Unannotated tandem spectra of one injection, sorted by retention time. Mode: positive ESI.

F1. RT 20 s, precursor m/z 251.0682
136.0609=57
138.0593=50
166.0861=48
186.0246=72
192.0126=52
195.0649=89
204.0486=58
229.0835=69
234.0462=56
251.0686=999

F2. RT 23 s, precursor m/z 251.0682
100.0374=29
136.0603=24
137.0605=27
180.0433=22
182.0278=22
186.0218=80
187.0461=27
195.0715=29
229.0859=44
251.0680=999

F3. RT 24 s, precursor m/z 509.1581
136.0626=89
177.0534=53
251.0694=518
260.1062=53
265.0830=91
268.1078=46
269.0765=125
281.0797=999
282.0814=225
299.0893=206

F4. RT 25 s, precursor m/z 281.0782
86.0962=163
95.0873=207
101.0222=315
105.0373=166
145.0580=139
150.0765=173
152.0558=494
186.9941=156
258.0849=329
281.0791=999

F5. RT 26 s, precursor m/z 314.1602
105.0340=677
106.0359=41
121.0650=999
122.0686=60
123.0469=52
147.0276=66
152.1077=89
233.0234=36
251.0564=45
314.1614=841

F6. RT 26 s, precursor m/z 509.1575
177.0580=46
251.0678=478
252.0734=39
259.1011=39
265.0873=50
269.0782=50
281.0782=999
282.0825=100
299.0886=234
300.0933=50

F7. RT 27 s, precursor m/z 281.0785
134.0563=113
152.0556=156
158.9720=154
177.0536=194
212.0430=116
239.0656=129
248.9282=118
258.0783=135
267.0847=116
281.0801=999

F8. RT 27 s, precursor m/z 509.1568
136.0619=45
245.1139=36
251.0686=425
252.0724=61
265.0851=77
269.0801=52
281.0789=999
282.0812=190
299.0900=161
300.0949=52

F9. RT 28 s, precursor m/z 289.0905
127.0388=390
203.0543=90
229.0853=999
230.0896=132
243.0492=88
251.0696=403
266.0699=200
269.0811=95
275.0752=283
289.0923=703

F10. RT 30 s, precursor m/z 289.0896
175.1218=105
211.0750=106
229.0859=999
230.0899=157
243.0459=206
251.0695=800
259.0973=142
266.0702=178
275.0724=147
289.0926=709

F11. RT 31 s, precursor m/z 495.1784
136.0613=442
229.0874=140
251.0687=423
265.0853=999
266.0897=150
267.0400=65
267.0994=366
268.1045=365
269.0805=141
285.1094=91

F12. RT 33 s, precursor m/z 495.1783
136.0620=293
229.0847=115
251.0672=333
265.0831=999
265.1555=53
266.0865=127
267.0429=63
267.0994=405
268.1042=398
269.0830=62

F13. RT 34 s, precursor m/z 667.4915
81.0312=158
125.0555=182
229.0836=77
243.1705=290
244.1757=82
345.2414=999
346.2438=231
349.1434=152
399.1279=78
430.1558=72

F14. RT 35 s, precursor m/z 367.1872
123.0589=130
152.0443=108
160.0766=588
177.0554=178
264.0738=130
301.0170=108
322.1351=177
345.0219=156
365.1126=431
367.1890=999

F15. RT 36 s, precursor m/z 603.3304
81.0301=178
125.0577=218
203.0507=180
243.1729=492
289.0912=785
327.1590=119
345.2412=999
346.2485=305
349.1461=400
350.1457=103

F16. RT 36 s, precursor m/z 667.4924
81.0313=140
125.0567=216
203.1797=67
243.1704=358
244.1745=57
337.0589=122
345.2424=999
346.2426=215
349.1391=161
399.1413=66

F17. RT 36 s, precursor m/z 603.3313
81.0312=136
125.0568=167
229.0865=177
243.1751=487
287.1107=100
289.0909=639
327.1606=302
345.2419=999
346.2477=150
349.1437=249

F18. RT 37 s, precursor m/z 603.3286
81.0321=205
125.0592=152
243.1716=352
281.0831=181
287.1090=287
289.0902=619
327.1555=192
345.2390=999
346.2474=228
349.1422=226

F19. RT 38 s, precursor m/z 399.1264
145.0474=149
151.0899=175
152.1104=159
215.0127=149
227.0579=182
229.0867=367
281.0763=190
386.1169=233
397.0774=781
399.1255=999

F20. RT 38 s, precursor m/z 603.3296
81.0312=121
243.1715=430
259.1010=113
281.0708=104
287.1106=196
289.0905=298
327.1581=218
345.2411=999
346.2478=197
349.1427=125

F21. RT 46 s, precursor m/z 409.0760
120.0825=654
145.0276=259
166.0853=454
177.0547=359
185.0447=234
229.0857=323
233.0263=712
259.0966=192
407.1410=340
409.0784=999

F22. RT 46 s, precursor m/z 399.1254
120.0815=112
177.0531=147
229.0843=147
261.0080=98
281.0747=137
290.0887=95
386.1045=205
397.0263=88
397.0750=941
399.1267=999

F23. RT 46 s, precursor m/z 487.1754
189.0546=61
217.0497=39
229.0858=279
230.0896=47
243.1013=130
244.1036=37
245.1180=86
259.0429=42
259.0962=999
260.1003=176

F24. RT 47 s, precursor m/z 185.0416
89.9625=193
131.0493=285
133.0408=253
134.0227=253
138.0321=184
152.0319=226
161.0386=534
170.0401=727
179.0422=285
185.0436=999

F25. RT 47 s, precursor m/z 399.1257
121.0634=172
150.0939=217
229.0898=341
240.0813=127
349.0623=244
371.0276=154
386.1068=262
396.1227=136
397.0756=782
399.1259=999

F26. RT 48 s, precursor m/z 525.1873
188.0712=208
229.0862=105
265.0848=999
266.0892=115
267.1044=190
281.0782=554
282.0874=106
289.0876=90
299.0827=94
405.1187=85

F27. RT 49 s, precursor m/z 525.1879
105.0337=128
188.0704=105
205.0965=154
229.0861=296
265.0836=999
265.1542=122
266.0876=233
267.0989=260
281.0791=726
289.0865=99

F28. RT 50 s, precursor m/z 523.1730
175.0392=207
188.0703=142
201.0544=157
229.0883=357
245.1162=176
259.0957=357
265.0840=999
266.0874=360
267.0988=548
281.0773=796

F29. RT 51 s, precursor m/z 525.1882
188.0705=103
229.0864=178
265.0843=999
265.1561=128
266.0915=183
267.1021=295
281.0783=429
289.0946=108
299.0867=137
337.0603=98

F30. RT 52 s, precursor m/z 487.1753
189.0550=99
217.0495=46
229.0495=87
229.0865=258
230.0881=55
243.1030=168
244.1042=48
245.1192=76
259.0967=999
260.1009=173

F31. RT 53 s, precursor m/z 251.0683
100.0769=14
105.0336=22
148.0741=14
159.1214=18
171.8645=15
195.0644=19
221.0338=14
232.0500=19
235.1189=14
251.0679=999

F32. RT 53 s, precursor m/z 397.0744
127.0358=105
145.0276=119
149.0227=109
150.0903=308
152.1095=181
227.0726=107
234.1135=177
281.0744=213
386.1066=328
397.0782=999

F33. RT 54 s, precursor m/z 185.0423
107.0785=83
132.9661=66
133.0416=70
137.0567=63
142.9635=122
143.9590=63
161.0360=293
170.0424=302
175.0528=63
185.0431=999

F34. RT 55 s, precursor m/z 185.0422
124.0841=110
134.0206=200
143.0279=160
152.0286=124
155.0841=143
161.0377=176
169.0684=114
170.0426=141
182.0515=124
185.0441=999

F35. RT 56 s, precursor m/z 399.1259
106.0353=62
152.1088=75
177.0572=102
229.0915=154
240.0853=101
271.0468=70
386.1147=164
397.0737=654
397.1588=69
399.1265=999

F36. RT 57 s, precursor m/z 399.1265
105.0334=70
168.9803=67
175.0414=65
213.0574=70
229.0858=147
235.1126=67
256.0445=72
386.1075=152
397.0751=476
399.1271=999

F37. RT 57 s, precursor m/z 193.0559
109.0641=237
111.0035=237
133.1066=248
161.0372=801
164.0687=277
170.0402=999
171.0527=237
179.0448=260
179.0648=237
193.0531=384

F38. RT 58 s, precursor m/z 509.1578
177.0525=44
185.0490=39
251.0687=472
252.0733=107
265.0828=52
267.0975=44
269.0813=96
281.0793=999
282.0818=143
299.0875=229

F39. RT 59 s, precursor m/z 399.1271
121.0623=81
152.1052=56
177.0491=73
197.0108=83
215.0195=75
229.0893=107
386.1095=124
397.0740=588
397.1830=52
399.1248=999

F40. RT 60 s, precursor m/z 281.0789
105.0351=60
107.0847=73
160.9941=71
163.0602=82
171.0658=60
203.0580=111
229.0910=100
230.0766=62
258.0810=135
281.0799=999

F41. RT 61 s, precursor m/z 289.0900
229.0862=999
230.0913=243
231.0884=75
243.0508=110
251.0684=448
266.0712=196
267.0034=144
269.0786=144
275.0775=465
289.0899=762

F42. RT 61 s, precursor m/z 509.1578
229.0859=33
251.0686=413
252.0695=51
265.0853=155
266.0827=34
269.0771=82
281.0788=999
282.0826=245
299.0901=182
345.2397=54

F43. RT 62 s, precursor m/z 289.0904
229.0872=999
230.0932=259
230.1164=144
243.0466=278
251.0682=998
266.0694=238
269.0801=213
271.0825=129
275.0789=641
289.0930=724

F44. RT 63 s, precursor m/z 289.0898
127.0424=179
175.0385=72
229.0863=999
230.0900=102
243.0466=78
251.0665=737
266.0681=150
269.0753=223
275.0744=347
289.0916=744

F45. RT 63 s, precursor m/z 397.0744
121.0656=151
127.0396=85
151.0955=69
177.0532=113
229.0863=105
234.1162=113
378.1025=68
386.1076=105
395.1234=94
397.0754=999

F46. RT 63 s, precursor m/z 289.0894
229.0867=999
230.0930=134
230.1188=146
243.0482=316
251.0686=804
266.0690=180
269.0749=273
275.0748=279
287.0815=146
289.0910=813

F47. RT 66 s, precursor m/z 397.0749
109.0291=63
121.0641=94
127.0371=58
190.0863=69
234.0779=169
234.1140=155
272.0694=47
353.0783=50
395.1514=46
397.0746=999

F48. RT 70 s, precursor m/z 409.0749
145.0276=154
145.0487=116
162.0553=758
163.0558=140
177.0552=430
183.0946=92
199.0387=352
233.0258=302
234.0290=105
409.0770=999

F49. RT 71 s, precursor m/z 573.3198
125.0584=246
177.0549=109
188.0724=99
229.0874=171
243.1726=320
327.1605=131
345.2398=999
346.2419=253
349.1434=376
529.1536=101

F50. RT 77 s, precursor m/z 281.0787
101.0912=282
105.0356=523
120.0815=282
127.0078=230
183.0434=256
190.0524=277
231.0913=298
233.1255=371
247.0809=999
262.0377=555

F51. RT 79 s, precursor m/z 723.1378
162.0533=103
177.0545=380
178.0574=100
199.0367=178
233.0276=325
265.0827=84
337.0526=309
409.0743=999
410.0777=179
411.0874=114

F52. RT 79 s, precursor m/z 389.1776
117.0327=71
145.0281=251
146.0323=24
149.0591=65
177.0547=999
178.0575=132
207.0641=36
387.0938=20
387.1600=24
389.1778=198

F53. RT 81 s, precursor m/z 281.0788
78.0405=103
91.0530=182
105.0328=215
120.0822=136
151.1148=101
162.0535=117
177.0601=175
227.1252=103
263.1032=157
281.0796=999

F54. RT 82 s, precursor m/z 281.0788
105.0338=228
120.0825=169
149.0940=149
166.0894=222
177.0537=214
201.0517=132
202.1128=163
243.1133=146
262.1019=132
281.0823=999

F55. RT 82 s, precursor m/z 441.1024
177.0431=313
178.0469=65
192.0653=999
193.0490=111
193.0703=114
274.0704=64
276.1199=59
397.1131=125
439.1740=60
441.1023=735

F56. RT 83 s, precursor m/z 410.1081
127.0379=47
136.0620=63
145.0280=102
145.0501=42
162.0551=999
163.0570=122
177.0535=215
199.0374=103
215.0174=46
233.0275=176

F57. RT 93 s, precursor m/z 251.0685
86.0209=244
104.0350=619
105.0331=569
106.0628=174
107.0493=621
131.0487=368
192.0713=688
195.0648=174
234.0772=204
251.0697=999

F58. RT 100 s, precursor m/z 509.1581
151.0390=100
207.0657=117
251.0687=310
252.0751=87
265.0810=166
269.0797=73
281.0788=999
282.0834=129
299.0887=186
507.2036=63

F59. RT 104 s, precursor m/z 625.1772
325.0697=573
355.0776=999
367.0838=433
409.0923=413
421.0930=314
487.1264=784
589.1578=420
607.1601=960
608.1749=314
625.1815=775

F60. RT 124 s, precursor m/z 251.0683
99.0817=50
129.0689=77
145.0516=53
157.1007=67
185.0396=60
200.0855=55
204.0711=62
218.0849=77
243.1093=54
251.0681=999

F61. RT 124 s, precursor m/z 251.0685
93.0717=79
120.0799=54
128.0638=52
194.0487=45
201.0101=56
201.0932=36
206.0854=38
233.1176=54
249.1129=76
251.0678=999

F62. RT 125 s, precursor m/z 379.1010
86.0971=35
127.0357=42
131.0839=40
147.0828=37
257.0819=35
293.1029=40
313.1449=144
335.1141=171
371.1242=35
379.1008=999

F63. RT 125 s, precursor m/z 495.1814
121.1001=150
251.0678=326
265.0842=999
266.0927=178
267.1011=270
289.0494=241
302.0673=113
317.0902=123
332.1141=209
495.1865=371

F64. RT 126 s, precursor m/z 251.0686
91.0543=71
120.0841=79
153.0748=75
190.0975=75
205.0846=67
206.0835=86
215.1135=147
233.1186=115
235.0954=72
251.0692=999

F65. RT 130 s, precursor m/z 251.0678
129.0679=83
131.0806=83
157.0627=99
160.0840=73
161.0942=102
171.0790=97
177.0515=120
188.0766=100
249.1118=251
251.0672=999

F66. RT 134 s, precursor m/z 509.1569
177.0547=306
207.0650=394
209.0784=123
251.0667=482
265.0847=122
281.0780=999
282.0799=194
299.0865=127
326.1371=246
327.1427=93

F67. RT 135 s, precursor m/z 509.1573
145.0287=286
177.0544=687
207.0672=208
251.0674=469
281.0780=999
282.0841=250
299.0895=216
326.1391=667
327.1432=253
348.2776=152

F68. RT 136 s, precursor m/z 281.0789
83.0489=113
97.0282=116
119.0848=129
127.0347=134
136.0847=127
200.0709=145
209.0107=158
234.1506=140
272.0682=127
281.0753=999

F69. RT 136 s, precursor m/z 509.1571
145.0278=282
177.0540=718
251.0692=668
281.0792=999
282.0847=187
299.0915=239
326.1396=704
327.1406=190
330.2632=220
348.2761=405

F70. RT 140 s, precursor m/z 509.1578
145.0283=311
175.0382=198
177.0548=815
207.0642=386
242.1179=236
251.0687=550
265.0849=198
281.0785=999
326.1390=812
327.1432=195

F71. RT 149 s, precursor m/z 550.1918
147.0431=243
175.0384=514
177.0564=261
205.0502=951
206.0522=280
207.0662=999
208.0680=197
334.0936=146
547.2169=875
548.2144=395

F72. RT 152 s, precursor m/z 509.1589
175.0372=130
188.0754=105
207.0657=221
242.1180=139
251.0676=414
260.1294=115
265.0851=113
281.0782=999
282.0822=177
299.0933=134

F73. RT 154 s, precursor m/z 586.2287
147.0433=82
174.0908=123
175.0383=232
200.1068=133
207.0651=460
218.1171=434
219.1205=71
380.1699=974
381.1735=233
586.2272=999

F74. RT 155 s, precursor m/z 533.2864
147.0447=244
160.0749=132
175.0390=340
177.0540=330
207.0660=911
259.0959=148
325.1054=153
337.1075=245
369.1217=171
533.2874=999

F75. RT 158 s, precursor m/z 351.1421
126.9992=327
147.0443=112
163.0435=150
207.0665=188
229.0825=126
247.1306=777
265.1444=192
271.0592=110
349.1437=320
351.1433=999

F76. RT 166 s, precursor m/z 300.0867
153.0183=182
174.0540=109
177.0560=102
229.0340=61
231.1045=51
244.0608=779
245.0627=49
272.0553=321
272.0950=65
300.0867=999

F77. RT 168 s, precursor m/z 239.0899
107.0847=59
111.0828=56
150.0935=61
157.0833=68
164.0711=51
171.0419=54
183.1037=54
192.1004=107
212.1148=54
239.0913=999

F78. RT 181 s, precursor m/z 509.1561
165.0917=116
191.0814=111
207.0653=131
251.0683=383
281.0787=711
282.0824=134
307.1275=180
451.1722=106
494.1773=999
495.1804=165

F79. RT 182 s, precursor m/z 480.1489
251.0663=999
252.0706=176
269.0785=197
285.0636=121
303.0750=159
318.0977=603
319.0988=134
334.0951=94
347.0764=186
480.1493=362

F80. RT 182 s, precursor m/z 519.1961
119.0482=95
134.0600=283
147.0442=119
175.0385=313
207.0648=999
208.0671=55
259.0981=83
351.1081=56
369.1187=81
519.1971=133

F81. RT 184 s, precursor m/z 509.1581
162.0535=157
177.0544=387
251.0688=460
281.0800=999
299.0915=198
333.0854=385
337.0551=138
348.1085=704
349.1101=128
494.1787=317

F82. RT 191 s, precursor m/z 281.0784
93.0690=87
105.0320=425
121.0210=82
137.0944=108
145.0638=89
210.0480=85
247.0962=87
252.0152=110
258.0799=146
281.0806=999

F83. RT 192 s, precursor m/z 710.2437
153.0546=973
177.0547=254
207.0654=287
251.0689=222
293.0822=239
353.1034=306
468.1292=715
500.1543=999
501.1595=320
530.1643=275

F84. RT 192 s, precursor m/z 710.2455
153.0550=999
177.0549=251
207.0662=276
293.0808=218
353.1047=256
468.1299=582
469.1322=198
500.1587=963
501.1616=273
530.1677=344

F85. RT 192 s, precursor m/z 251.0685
121.1007=56
128.0426=51
139.1105=59
143.0832=51
166.0484=54
176.1929=68
178.0142=58
195.0625=88
203.0004=58
251.0699=999

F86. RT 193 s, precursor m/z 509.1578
145.0288=383
177.0551=932
207.0672=105
251.0692=491
281.0791=999
282.0829=181
299.0886=123
333.0833=94
337.0547=308
348.1070=232

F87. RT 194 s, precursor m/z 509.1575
145.0289=235
177.0555=693
178.0548=174
251.0684=623
252.0754=198
269.0783=179
281.0793=999
299.0893=312
333.0864=253
348.1076=399

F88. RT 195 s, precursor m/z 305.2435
114.0923=66
132.1014=999
133.1033=32
145.0308=41
177.0574=182
200.1654=427
201.1702=52
267.0955=40
290.0809=34
305.2446=666

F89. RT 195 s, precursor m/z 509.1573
145.0276=278
147.0412=114
177.0551=680
251.0697=671
265.0849=236
281.0798=999
282.0821=189
299.0909=360
337.0517=250
348.1056=313

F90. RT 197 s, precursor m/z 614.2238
174.0548=179
175.0374=358
177.0557=205
207.0655=999
208.0700=273
228.1021=766
246.1160=208
299.0902=160
304.0914=156
614.2272=466

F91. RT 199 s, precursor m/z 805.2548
153.0173=116
153.0546=301
177.0547=83
195.0661=999
205.0121=98
207.0658=102
303.0864=664
449.1403=132
465.1402=178
497.1452=113

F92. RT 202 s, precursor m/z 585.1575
137.0594=111
177.0548=186
207.0662=122
228.0999=106
327.1638=229
334.0830=117
345.2384=151
582.1463=150
583.2167=111
585.1570=999

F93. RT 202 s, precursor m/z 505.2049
177.0551=744
201.1653=239
229.0857=412
251.0653=391
259.0964=999
260.0996=274
281.0821=629
333.0846=206
415.1765=174
505.2122=179

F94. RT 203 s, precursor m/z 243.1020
131.0501=227
159.0445=114
173.0593=84
175.0400=138
187.0414=126
189.0552=586
190.0570=54
201.0573=171
202.0568=45
243.1035=999

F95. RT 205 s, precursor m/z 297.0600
77.0364=82
105.0327=999
106.0379=183
131.0497=90
158.9976=80
175.0398=92
231.0930=149
265.0536=86
280.0327=82
295.1536=189

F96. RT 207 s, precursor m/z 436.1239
105.0347=48
167.0685=35
231.0480=81
232.0520=51
259.0471=27
274.0711=999
275.0743=219
403.3154=30
412.1585=26
436.1244=464

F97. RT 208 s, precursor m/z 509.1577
177.0520=182
251.0677=520
252.0743=91
265.0829=160
281.0441=97
281.0782=999
282.0814=162
299.0915=174
345.0979=665
346.1052=155

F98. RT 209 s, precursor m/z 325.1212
183.0802=42
239.0710=118
241.0481=39
250.0625=40
255.0627=43
271.0961=81
292.0770=56
297.1129=89
307.0979=54
325.1254=999

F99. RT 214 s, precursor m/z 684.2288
134.0603=999
135.0644=77
137.0590=81
201.0522=79
207.0664=80
296.1149=188
303.0727=70
318.0983=160
375.1069=89
684.2315=119

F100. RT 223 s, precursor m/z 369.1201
167.0738=110
175.0404=340
196.0724=102
207.0656=999
212.0594=102
219.0271=115
328.1206=108
351.1033=146
355.0949=117
369.1210=135

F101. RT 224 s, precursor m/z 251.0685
105.0341=306
109.0930=50
128.9876=69
131.0882=56
155.0584=56
161.9989=51
195.0717=118
209.0948=54
211.0357=64
251.0695=999

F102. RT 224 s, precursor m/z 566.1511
242.1125=78
257.0694=140
285.0631=107
288.0534=106
303.0759=132
318.0973=999
319.1014=160
355.1946=82
563.2601=84
566.1535=593

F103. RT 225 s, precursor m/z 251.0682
105.0328=410
106.0379=114
121.0534=61
156.9854=66
186.0407=58
193.0842=76
195.0665=79
197.0120=88
232.0623=75
251.0680=999

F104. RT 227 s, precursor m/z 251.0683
82.0441=63
117.0688=49
157.0596=57
194.1007=69
195.0661=109
229.0634=62
231.1031=52
232.0598=75
235.1021=54
251.0702=999

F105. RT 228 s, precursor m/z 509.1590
165.0912=545
166.0930=64
251.0695=393
252.0738=110
265.0844=103
269.0801=73
281.0803=999
282.0815=181
299.0901=203
507.2193=175

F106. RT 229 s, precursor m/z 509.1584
165.0919=137
185.1142=83
251.0695=364
252.0705=72
265.0850=131
269.0773=134
281.0802=999
282.0873=90
299.0884=108
507.2164=140

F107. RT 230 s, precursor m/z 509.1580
165.0923=103
178.0479=67
251.0669=370
265.0845=119
269.0770=59
281.0788=999
282.0839=148
289.0551=54
299.0883=164
507.2216=134

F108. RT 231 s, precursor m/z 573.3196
81.0312=222
125.0574=268
162.0571=215
228.1004=521
243.1738=331
244.1730=110
246.1116=157
345.2413=999
346.2433=324
349.1395=187

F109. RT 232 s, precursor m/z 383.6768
107.0483=17
298.1316=25
304.1350=30
313.1411=61
368.6725=56
369.1775=18
369.6845=36
374.6720=117
375.1736=62
383.6772=999

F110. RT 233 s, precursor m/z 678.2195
162.0541=999
277.0895=99
325.1167=147
337.1074=149
355.1157=144
375.1030=217
376.1014=84
383.6725=231
384.1795=128
517.1648=87

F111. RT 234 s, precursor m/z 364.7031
86.0960=999
136.0763=391
138.1225=110
176.0786=78
249.1575=68
264.1360=92
290.1162=74
332.1749=70
339.1668=95
340.1786=97

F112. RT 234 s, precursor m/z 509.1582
165.0923=682
251.0681=639
252.0721=86
265.0823=181
281.0810=999
282.0895=124
299.0869=190
383.6767=300
384.1803=187
507.2174=222

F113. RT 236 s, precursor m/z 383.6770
130.0623=384
167.0742=155
191.0732=181
245.0835=192
257.0847=153
313.1453=319
323.0918=450
356.1209=167
374.6859=139
383.6794=999

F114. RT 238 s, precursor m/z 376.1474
99.0455=71
130.0631=211
131.0690=65
170.0600=103
171.0613=46
229.0828=61
256.0919=46
318.0535=64
360.0824=50
376.1477=999

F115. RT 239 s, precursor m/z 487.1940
229.0488=75
229.0878=178
243.1041=144
245.1213=118
259.0965=999
260.0980=234
349.1778=85
376.1525=107
405.1778=74
487.1975=97

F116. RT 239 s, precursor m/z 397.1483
81.0735=35
166.0502=102
171.0996=41
264.0830=47
297.0989=41
325.1287=230
326.1299=59
337.1074=40
395.1994=44
397.1463=999

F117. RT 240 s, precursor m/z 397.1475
153.0551=36
167.1058=33
217.0475=28
229.0798=28
296.0585=32
309.1172=29
313.7642=28
325.1226=141
326.1254=55
397.1476=999

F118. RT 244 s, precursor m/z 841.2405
85.0280=90
127.0398=257
145.0502=112
177.0535=102
207.0699=85
315.1261=79
349.1131=86
361.0513=132
391.1036=999
392.1077=410

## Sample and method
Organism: Citrus sinensis
Mass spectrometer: maXis 4G
Preparation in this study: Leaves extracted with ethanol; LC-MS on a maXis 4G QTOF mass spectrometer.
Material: leaf
Extract: ethanol
Method: maXis 4G LC-MS
Dataset: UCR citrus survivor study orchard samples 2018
